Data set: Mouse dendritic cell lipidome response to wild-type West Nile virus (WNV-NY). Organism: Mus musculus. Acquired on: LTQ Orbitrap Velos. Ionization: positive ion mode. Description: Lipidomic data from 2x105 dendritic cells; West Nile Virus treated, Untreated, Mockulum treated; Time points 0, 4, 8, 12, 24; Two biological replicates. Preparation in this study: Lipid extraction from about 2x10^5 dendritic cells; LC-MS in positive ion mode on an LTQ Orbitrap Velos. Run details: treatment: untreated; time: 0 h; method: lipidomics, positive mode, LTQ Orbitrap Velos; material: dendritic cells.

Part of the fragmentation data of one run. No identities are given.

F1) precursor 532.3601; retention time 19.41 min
Dominant (70-100%): [375.176; 431.239]
Major (30-70%): [487.302]
Trace (0-10%): [319.112; 532.360]

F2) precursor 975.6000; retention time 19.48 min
Dominant (70-100%): [488.332]
Major (30-70%): [375.204; 376.254; 431.328; 432.263; 487.339; 489.310]
Minor (10-30%): [319.117; 320.074; 377.209; 433.338]
Trace (0-10%): [263.019; 264.089; 321.142; 430.482]

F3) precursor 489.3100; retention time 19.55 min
Dominant (70-100%): [433.257]
Minor (10-30%): [377.195; 432.323]
Trace (0-10%): [376.206; 431.427]

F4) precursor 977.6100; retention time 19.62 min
Dominant (70-100%): [488.402; 489.370; 490.383]
Major (30-70%): [375.209; 376.300; 377.218; 432.280; 433.313]
Minor (10-30%): [378.231; 431.282; 434.281; 487.315; 491.442; 921.634]
Trace (0-10%): [263.126; 264.086; 319.174; 320.245; 321.223; 322.150; 379.331; 435.346]

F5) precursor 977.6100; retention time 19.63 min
Dominant (70-100%): [489.309; 490.261]
Major (30-70%): [376.169; 377.195; 432.220; 433.322; 434.287; 488.276]
Minor (10-30%): [321.151; 375.107; 378.185; 431.240; 487.288; 491.288; 921.423]
Trace (0-10%): [264.047; 319.066; 320.167; 322.170; 379.188; 435.350; 959.677]

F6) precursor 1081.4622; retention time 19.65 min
Dominant (70-100%): [487.289]
Major (30-70%): [375.205; 431.294]
Minor (10-30%): [263.027; 319.109; 595.239]
Trace (0-10%): [488.017]

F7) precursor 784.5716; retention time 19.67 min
Dominant (70-100%): [298.294]
Major (30-70%): [728.538; 766.584]
Minor (10-30%): [487.319]
Trace (0-10%): [245.217; 263.118; 281.223; 431.307]

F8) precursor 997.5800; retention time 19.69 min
Dominant (70-100%): [510.306]
Major (30-70%): [509.310; 511.298]

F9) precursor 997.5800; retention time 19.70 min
Dominant (70-100%): [510.323]
Major (30-70%): [509.326; 511.382]

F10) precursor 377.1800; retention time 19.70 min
Dominant (70-100%): [265.055; 321.118]
Major (30-70%): [264.053; 320.116; 377.182]
Minor (10-30%): [263.050]
Trace (0-10%): [319.112; 375.162]

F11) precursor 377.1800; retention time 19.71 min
Dominant (70-100%): [320.118]
Minor (10-30%): [319.178; 321.118]
Trace (0-10%): [264.063]

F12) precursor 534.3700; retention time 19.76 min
Dominant (70-100%): [376.179; 377.182]
Major (30-70%): [433.244]
Minor (10-30%): [320.116; 321.117; 375.176; 432.243]
Trace (0-10%): [94.912; 194.986; 211.108; 263.045; 319.091; 319.107; 336.919; 359.121; 431.230; 489.308; 513.048; 519.963]

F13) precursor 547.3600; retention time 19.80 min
Dominant (70-100%): [487.307]
Major (30-70%): [488.375]
Minor (10-30%): [530.432]
Trace (0-10%): [431.229; 432.265; 486.429; 505.163; 515.439; 529.427; 538.334]

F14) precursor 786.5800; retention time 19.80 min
Dominant (70-100%): [375.170]
Major (30-70%): [184.076; 282.284; 338.124]
Minor (10-30%): [109.113; 112.153; 135.035; 150.887; 263.244; 319.092; 337.123; 351.651; 374.153; 497.432; 524.450; 567.383; 568.414; 618.185; 647.904; 663.408]

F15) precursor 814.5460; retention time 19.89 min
Dominant (70-100%): [487.515]
Major (30-70%): [262.268; 325.351; 431.322; 629.661; 766.557; 796.654; 797.463]
Minor (10-30%): [182.217; 211.186; 292.284; 308.180; 327.315; 548.479; 669.530; 696.498; 697.639; 698.361; 743.533; 756.364; 757.520; 759.263]

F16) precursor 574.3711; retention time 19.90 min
Dominant (70-100%): [375.175; 431.238]
Minor (10-30%): [487.303]
Trace (0-10%): [110.919; 127.825; 173.943; 213.066; 263.040; 319.117; 376.166; 397.489; 410.979; 440.104]

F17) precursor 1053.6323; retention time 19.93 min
Dominant (70-100%): [1036.787]
Major (30-70%): [997.569]
Minor (10-30%): [233.164; 350.108; 509.251; 567.253; 585.361; 898.883; 998.424]
Trace (0-10%): [281.165; 398.464; 407.452; 465.380; 521.540; 537.632; 581.768; 583.280; 612.578; 698.643; 904.872; 995.570; 1011.645]

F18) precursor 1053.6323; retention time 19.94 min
Dominant (70-100%): [509.399; 567.522; 1036.817]
Major (30-70%): [291.306; 586.383; 688.523; 997.493; 998.258]
Minor (10-30%): [349.292; 408.321; 441.531; 492.316; 545.505; 551.047; 585.232; 666.258; 727.714; 755.533; 775.842; 1001.273; 1022.214; 1035.124]

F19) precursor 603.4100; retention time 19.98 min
Dominant (70-100%): [107.050; 547.181; 561.229]
Major (30-70%): [219.175]
Minor (10-30%): [93.033; 108.999; 114.092; 116.072; 116.108; 163.113; 211.750; 280.852; 306.164; 360.153; 368.149; 375.157; 431.231; 491.113; 505.166; 562.236]
Trace (0-10%): [306.967; 394.307]

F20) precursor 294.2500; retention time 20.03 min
Dominant (70-100%): [277.219]
Major (30-70%): [294.246]
Minor (10-30%): [151.113; 165.129]
Trace (0-10%): [93.071; 95.050; 95.087; 107.087; 109.102; 113.097; 119.087; 121.103; 133.103; 135.118; 147.118; 161.134; 179.145; 207.140; 221.156; 249.224; 259.208; 276.235]

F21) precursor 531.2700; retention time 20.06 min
Dominant (70-100%): [487.298; 531.271]
Minor (10-30%): [431.239]
Trace (0-10%): [375.218]

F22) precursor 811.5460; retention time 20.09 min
Dominant (70-100%): [294.184; 325.172; 794.601]
Major (30-70%): [277.226; 793.566]
Minor (10-30%): [290.168; 487.246]
Trace (0-10%): [262.262; 291.255; 307.230; 397.475; 431.327; 706.488; 795.762]

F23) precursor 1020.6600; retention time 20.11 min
Dominant (70-100%): [531.348; 532.448; 533.253; 1002.975]
Major (30-70%): [534.613; 663.320; 935.198; 976.300; 988.458; 992.405; 993.033; 1003.767]
Minor (10-30%): [289.330; 493.399; 591.520; 719.448; 979.497; 993.828]

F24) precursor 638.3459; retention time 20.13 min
Dominant (70-100%): [582.251]
Major (30-70%): [526.188]
Minor (10-30%): [393.090; 394.093; 581.247]
Trace (0-10%): [147.118; 337.027; 338.030; 470.127; 525.185]

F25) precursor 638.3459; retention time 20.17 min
Dominant (70-100%): [582.344]
Minor (10-30%): [581.369; 621.301]
Trace (0-10%): [526.270; 583.283]

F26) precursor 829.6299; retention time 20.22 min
Dominant (70-100%): [531.385; 532.355]
Minor (10-30%): [509.488]
Trace (0-10%): [342.322; 343.309; 431.456; 528.529; 533.491; 612.436; 811.312; 812.024; 812.672; 821.150]

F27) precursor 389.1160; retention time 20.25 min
Dominant (70-100%): [215.086; 333.139]
Major (30-70%): [159.021; 332.137; 351.679; 375.155]
Minor (10-30%): [123.935; 185.187; 196.803; 217.136; 246.913; 370.815]

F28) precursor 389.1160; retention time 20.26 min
Dominant (70-100%): [333.201; 371.189]
Major (30-70%): [297.097; 332.123; 372.255]
Minor (10-30%): [215.149; 271.169; 287.093; 329.320; 331.240; 344.368; 353.412]
Trace (0-10%): [149.132; 165.166; 166.988; 241.279; 258.307; 273.094; 299.057; 343.303; 351.393; 375.342]

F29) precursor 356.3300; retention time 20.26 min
Dominant (70-100%): [286.013]
Major (30-70%): [285.013]
Minor (10-30%): [320.259]
Trace (0-10%): [128.108; 268.001; 269.980; 340.044]

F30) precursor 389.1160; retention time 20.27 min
Dominant (70-100%): [333.242; 371.338]
Major (30-70%): [297.171; 331.231; 332.208; 372.384]
Minor (10-30%): [167.112; 215.151; 271.167; 301.196; 315.207; 329.257; 344.406; 353.373; 357.261; 360.999; 370.454]
Trace (0-10%): [260.768; 281.093; 350.949; 354.325; 355.718]
